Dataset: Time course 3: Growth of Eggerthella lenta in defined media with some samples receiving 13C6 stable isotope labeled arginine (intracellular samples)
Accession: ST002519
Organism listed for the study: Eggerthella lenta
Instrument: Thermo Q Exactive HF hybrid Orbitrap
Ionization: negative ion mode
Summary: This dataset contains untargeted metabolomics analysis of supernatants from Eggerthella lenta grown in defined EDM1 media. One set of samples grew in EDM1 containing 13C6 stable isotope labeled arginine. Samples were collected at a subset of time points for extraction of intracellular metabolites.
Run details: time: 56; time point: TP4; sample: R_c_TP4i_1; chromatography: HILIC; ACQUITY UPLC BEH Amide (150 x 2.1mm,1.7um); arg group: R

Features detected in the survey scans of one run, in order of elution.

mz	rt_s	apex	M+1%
339.7967	432	1.0e4	-
307.8811	433	1.8e4	-
307.8966	433	1.5e4	-
286.9089	433	1.1e4	-
128.0716	433	9.9e3	-
197.8569	434	1.1e4	-
236.8173	436	4.2e4	-
162.9138	436	2.1e4	-
128.0626	436	2.0e4	-
195.9138	436	1.9e4	-
253.7942	436	1.8e4	-
257.8568	436	1.7e4	-
434.8084	436	1.4e4	-
136.8948	436	1.2e4	-
263.8229	436	1.1e4	-
143.9156	437	7.4e4	-
99.0089	437	4.5e4	-
148.9188	437	3.8e4	-
188.9332	437	3.3e4	-
338.8596	437	2.8e4	-
84.9387	437	2.6e4	-
114.0197	437	1.9e4	-
242.8545	437	1.8e4	-
361.8167	437	1.6e4	-
164.0354	437	1.5e4	-
221.9143	437	1.3e4	-
408.8240	437	1.2e4	-
352.8541	437	1.2e4	-
118.0226	438	7.8e4	-
311.8337	438	4.4e4	-
184.0074	438	3.3e4	-
224.9087	438	3.1e4	-
133.0507	438	2.6e4	-
116.2730	438	2.3e4	-
261.8512	438	2.0e4	-
115.5701	438	2.0e4	-
101.2199	438	1.5e4	-
161.0458	438	1.5e4	-
286.8414	438	1.5e4	-
154.8688	438	1.4e4	-
333.8962	438	1.3e4	-
219.8330	438	1.3e4	-
144.4332	438	9.9e3	-
294.8312	438	1.2e5	25
174.8872	438	2.1e4	-
178.0511	438	2.1e4	-
128.0085	438	1.7e4	-
173.9307	438	1.6e4	-
173.9219	438	1.6e4	-
246.8473	438	1.3e4	-
257.8468	438	1.2e4	-
132.9235	439	9.1e4	-
313.8368	439	6.5e4	-
133.0667	439	5.2e4	-
192.9114	439	4.5e4	-
157.9313	439	3.2e4	-
97.9314	439	2.8e4	-
165.0557	439	2.6e4	-
174.8641	439	2.6e4	-
119.9243	439	2.4e4	-
122.9756	439	2.3e4	-
299.7766	439	1.9e4	-
95.9762	439	1.9e4	-
128.0099	439	1.7e4	-
92.9291	439	1.7e4	-
157.8627	439	1.5e4	-
389.8111	439	1.3e4	-
339.7965	439	1.1e4	-
256.8465	440	4.5e4	-
262.9121	440	1.8e4	-
337.8882	440	1.8e4	-
506.7730	440	1.7e4	-
185.9113	440	1.4e4	-
132.0303	440	1.3e4	-
222.8412	440	1.2e4	-
115.9255	440	8.1e4	-
118.9327	440	3.3e4	-
340.7963	440	2.0e4	-
116.8984	440	1.9e4	-
338.7956	440	1.5e4	-
356.8314	440	1.2e4	-
134.9245	440	1.2e4	-
144.9343	441	2.2e4	-
144.9121	441	1.6e4	-
194.9555	441	1.2e4	-
284.8408	443	2.3e4	-
117.9321	443	1.2e4	-
123.9020	443	1.5e4	-
115.9162	445	6.9e4	-
289.8857	445	3.4e4	-
336.8916	445	2.9e4	-
239.9032	446	1.2e5	-
201.9062	446	5.5e4	-
260.9164	446	4.1e4	-
196.9032	446	4.0e4	-
171.9106	446	3.6e4	-
310.8420	446	2.5e4	-
385.8336	446	1.8e4	-
188.8878	446	1.5e4	-
211.8856	446	1.4e4	-
329.8390	446	1.2e4	-
175.9087	446	1.2e4	-
403.8789	447	4.0e4	-
212.9110	447	3.8e4	-
314.8350	447	1.8e4	-
238.8362	447	1.2e4	-
168.8364	447	1.1e4	-
387.8335	447	1.0e4	-
92.0255	448	1.2e4	-
286.9089	448	1.2e4	-
85.9996	448	1.1e4	-
174.9562	448	2.7e4	-
237.8714	448	2.0e4	-
379.8214	448	1.8e4	-
242.8732	448	1.1e4	-
100.9395	449	2.1e4	-
283.9135	449	1.1e4	-
336.7961	449	1.1e4	-
221.9141	450	1.2e4	-
286.8412	450	9.9e3	-
317.8808	450	1.6e4	-
216.8766	450	1.1e4	-
96.9697	451	6.1e4	-
100.9296	451	4.8e4	-
142.9818	451	3.3e4	-
164.0354	451	1.7e4	-
187.8890	451	1.6e4	-
108.9357	451	1.3e4	-
185.9161	451	1.2e4	-
117.9320	451	1.2e4	-
173.9219	451	1.1e4	-
316.8749	451	1.1e4	-
144.9547	452	1.2e5	-
115.9163	452	7.2e4	-
229.9011	452	5.3e4	-
102.9568	452	5.1e4	-
144.9168	452	5.0e4	-
80.9749	452	2.7e4	-
299.9193	452	2.2e4	-
73.0295	453	6.5e4	-
100.9375	453	5.8e4	-
129.0194	453	5.2e4	-
112.9992	453	4.2e4	-
240.8711	453	2.7e4	-
193.0701	453	2.5e4	-
98.9720	453	2.0e4	-
145.0700	453	1.7e4	-
239.8716	453	1.6e4	-
257.9138	453	1.6e4	-
176.8953	453	1.5e4	-
237.9081	453	1.5e4	-
406.8468	453	1.5e4	-
225.9059	453	1.4e4	-
236.8706	453	1.4e4	-
170.8709	453	1.4e4	-
119.0234	453	1.4e4	-
148.9391	453	1.3e4	-
337.7969	453	1.2e4	-
140.9862	453	1.1e4	-
171.9470	453	4.4e4	-
275.8879	453	1.5e4	-
385.8684	453	1.4e4	-
184.8898	453	1.1e4	-
119.9470	455	3.5e4	-
353.8964	455	3.2e4	-
234.8725	455	2.0e4	-
421.8842	455	1.9e4	-
117.9319	455	1.1e4	-
574.7611	455	1.0e4	-
272.8836	455	4.6e4	-
375.8783	455	2.9e4	-
164.9571	455	2.6e4	-
104.9539	455	1.9e4	-
196.9101	455	1.5e4	-
121.9440	455	1.3e4	-
264.9348	455	1.3e4	-
201.9577	455	1.2e4	-
85.9997	455	1.2e4	-
184.9160	456	9.8e4	-
172.9580	456	6.4e4	-
116.9067	456	3.4e4	-
218.9635	456	2.9e4	-
112.9792	456	1.9e4	-
303.9138	456	1.7e4	-
254.9267	456	1.4e4	-
144.9180	457	3.8e4	-
252.9036	457	2.5e4	-
443.8659	457	2.4e4	-
133.9237	457	1.1e4	-
105.0194	457	1.0e4	-
306.9194	458	2.4e4	-
238.9319	458	1.9e4	-
113.0090	459	3.6e4	-
439.8889	459	2.0e4	-
116.8987	459	1.6e4	-
510.8820	459	1.5e4	-
507.8765	459	1.2e4	-
400.9096	459	1.1e4	-
100.9155	460	1.0e5	-
371.9014	460	3.4e4	-
